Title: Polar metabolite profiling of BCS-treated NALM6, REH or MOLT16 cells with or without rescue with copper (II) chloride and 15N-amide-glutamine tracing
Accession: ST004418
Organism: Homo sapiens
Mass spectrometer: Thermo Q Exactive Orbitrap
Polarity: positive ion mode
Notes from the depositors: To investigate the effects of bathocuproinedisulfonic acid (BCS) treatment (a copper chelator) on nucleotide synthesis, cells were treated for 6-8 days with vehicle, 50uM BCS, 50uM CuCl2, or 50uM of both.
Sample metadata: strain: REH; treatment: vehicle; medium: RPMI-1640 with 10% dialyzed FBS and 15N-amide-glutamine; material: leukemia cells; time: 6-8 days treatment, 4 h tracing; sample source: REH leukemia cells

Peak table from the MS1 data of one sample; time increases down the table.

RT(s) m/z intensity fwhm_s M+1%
483 327.102 7.2e5 15 -
483 168.077 5.4e5 22 -
483 348.091 3.2e5 15 -
483 236.014 2.8e5 27 -
483 135.081 2.0e5 13 -
483 311.107 1.9e5 19 -
483 346.087 1.7e5 24 -
483 448.119 1.2e5 7 -
485 351.042 8.7e5 13 12
485 525.147 1.8e5 13 -
485 245.126 1.6e5 12 -
485 377.165 1.2e5 55 -
485 200.056 1.2e5 53 -
485 200.184 1.2e5 40 -
485 164.067 1.1e5 58 -
486 113.108 1.5e5 9 -
488 124.082 9.1e5 30 -
488 172.067 7.9e5 13 -
488 124.125 2.8e5 22 -
488 126.088 1.0e5 50 -
489 124.092 8.7e5 31 -
489 124.083 7.1e5 27 -
489 123.079 6.7e5 7 -
489 123.041 1.6e5 37 -
489 149.095 1.5e5 55 -
489 171.088 9.5e4 13 -
489 329.004 8.2e4 18 -
491 256.045 8.1e5 7 -
491 139.074 7.6e5 7 -
491 123.056 7.5e5 7 -
491 85.040 7.5e5 7 -
491 234.097 7.2e5 15 -
491 269.099 6.4e5 19 -
491 149.027 6.2e5 6 -
491 147.029 5.2e5 6 -
491 810.129 4.8e5 6 -
491 230.066 4.7e5 7 -
491 149.035 4.4e5 7 -
491 286.102 3.8e5 15 -
491 114.066 3.5e5 24 -
491 252.107 3.3e5 33 -
491 97.064 3.0e5 9 -
491 98.048 3.0e5 9 -
491 417.113 2.6e5 9 -
491 358.123 2.5e5 18 -
491 99.068 2.4e5 18 -
491 72.068 2.3e5 25 -
491 109.040 2.3e5 15 -
491 307.039 2.0e5 9 -
491 145.100 1.8e5 16 -
491 186.053 1.8e5 10 -
491 384.091 1.6e5 18 -
491 98.068 1.5e5 9 -
491 280.115 1.5e5 6 -
491 247.129 1.5e5 13 -
491 82.053 1.3e5 9 -
491 349.123 1.2e5 12 -
491 277.074 1.1e5 12 -
491 390.102 1.1e5 53 -
491 374.118 1.1e5 16 -
491 147.092 8.4e4 10 -
492 214.071 7.5e5 7 -
492 271.092 5.5e5 7 -
492 186.076 4.0e5 19 -
492 403.097 3.6e5 24 -
492 216.050 3.3e5 16 -
492 169.061 3.3e5 15 -
492 204.064 3.2e5 18 -
492 375.082 2.7e5 6 -
492 306.128 2.3e5 7 -
492 243.047 2.2e5 15 -
492 269.076 2.0e5 4 -
492 215.055 2.0e5 24 -
492 140.071 2.0e5 13 -
492 135.081 1.6e5 10 -
492 288.070 1.5e5 31 -
492 151.050 1.4e5 19 -
492 150.128 1.1e5 21 -
492 246.097 1.0e5 10 -
492 288.083 9.6e4 7 -
493 207.061 1.2e5 31 -
495 126.103 9.8e5 7 -
495 128.118 4.7e5 7 -
495 153.114 4.1e5 13 -
495 97.040 1.1e5 44 -
496 353.086 1.5e5 21 -
498 203.057 3.4e5 16 -
498 192.040 3.3e5 16 -
498 269.039 1.4e5 6 -
498 125.093 1.1e5 12 -
498 361.123 1.1e5 12 -
498 251.185 1.0e5 58 -
499 84.044 9.3e5 22 -
499 100.112 6.8e5 21 -
499 121.069 4.9e5 13 -
499 172.133 1.7e5 43 -
499 138.076 1.6e5 19 -
499 90.091 1.5e5 19 -
499 192.062 1.5e5 24 -
499 88.039 1.4e5 19 -
499 264.107 1.4e5 38 -
499 172.072 1.2e5 34 -
499 120.056 1.1e5 16 -
499 200.184 8.5e4 18 -
499 170.118 8.1e4 16 -
499 199.145 8.1e4 13 -
501 173.056 9.5e5 44 -
501 235.092 9.0e5 10 -
501 304.113 7.7e5 9 -
501 247.057 7.6e5 9 -
501 229.082 6.7e5 10 -
501 203.103 6.7e5 10 -
501 430.090 6.5e5 10 -
501 160.061 6.5e5 10 -
501 354.082 6.2e5 13 -
501 326.088 6.2e5 12 -
501 298.093 5.9e5 7 -
501 172.061 5.6e5 10 -
501 180.087 5.5e5 10 -
501 199.072 5.1e5 7 -
501 143.045 4.8e5 12 -
501 359.107 4.7e5 9 -
501 258.109 4.2e5 7 -
501 295.112 4.1e5 18 -
501 174.076 3.9e5 10 -
501 377.117 3.8e5 10 -
501 344.089 3.7e5 15 -
501 333.092 3.6e5 19 -
501 239.149 3.5e5 7 -
501 143.082 3.4e5 21 -
501 399.249 3.4e5 7 -
501 243.097 3.2e5 12 -
501 171.040 3.2e5 9 -
501 181.061 3.1e5 9 -
501 317.096 3.1e5 18 -
501 415.079 2.9e5 22 -
501 444.378 2.7e5 24 -
501 760.578 2.6e5 21 -
501 305.001 2.5e5 13 -
501 244.081 2.5e5 15 -
501 241.082 2.5e5 13 -
501 262.102 2.3e5 10 -
501 359.038 2.3e5 18 -
501 186.096 2.2e5 13 -
501 347.088 2.2e5 10 -
501 332.096 2.2e5 10 -
501 177.088 2.1e5 9 -
501 500.106 2.1e5 12 -
501 193.048 2.0e5 19 -
501 177.051 2.0e5 13 -
501 430.108 2.0e5 7 -
501 244.092 1.9e5 10 -
501 236.150 1.8e5 7 -
501 165.066 1.8e5 7 -
501 231.110 1.8e5 10 -
501 332.107 1.7e5 12 -
501 421.334 1.7e5 15 -
501 405.113 1.7e5 24 -
501 343.112 1.7e5 21 -
501 438.099 1.7e5 7 -
501 232.093 1.6e5 26 -
501 227.183 1.6e5 37 -
501 168.066 1.5e5 24 -
501 194.118 1.4e5 13 -
501 375.102 1.4e5 22 -
501 383.092 1.4e5 7 -
501 279.118 1.3e5 34 -
501 154.061 1.2e5 27 -
501 334.112 1.1e5 28 -
501 290.240 1.1e5 10 -
501 194.104 1.0e5 21 -
501 302.243 1.0e5 13 -
502 130.050 9.2e5 46 -
502 319.123 3.5e5 9 -
502 253.104 3.4e5 12 -
502 666.130 3.3e5 9 -
502 218.066 3.2e5 21 -
502 331.043 2.9e5 12 -
502 303.048 2.8e5 10 -
502 399.087 2.6e5 24 -
502 472.109 2.4e5 9 -
502 113.108 2.2e5 19 -
502 103.058 2.1e5 24 -
502 290.098 2.0e5 12 -
502 129.102 2.0e5 68 -
502 135.081 2.0e5 15 -
502 158.165 1.1e5 15 -
502 103.050 1.0e5 16 -
504 123.079 9.2e5 9 -
504 133.061 1.4e5 68 -
504 124.095 1.4e5 9 -
504 150.027 1.1e5 28 -
505 163.133 1.0e5 16 -
507 101.071 9.2e5 16 -
507 88.076 8.0e5 19 -
507 89.071 2.9e5 34 -
507 73.076 2.6e5 19 -
508 75.055 2.4e5 24 -
510 106.086 8.6e5 15 -
510 90.055 3.3e5 25 -
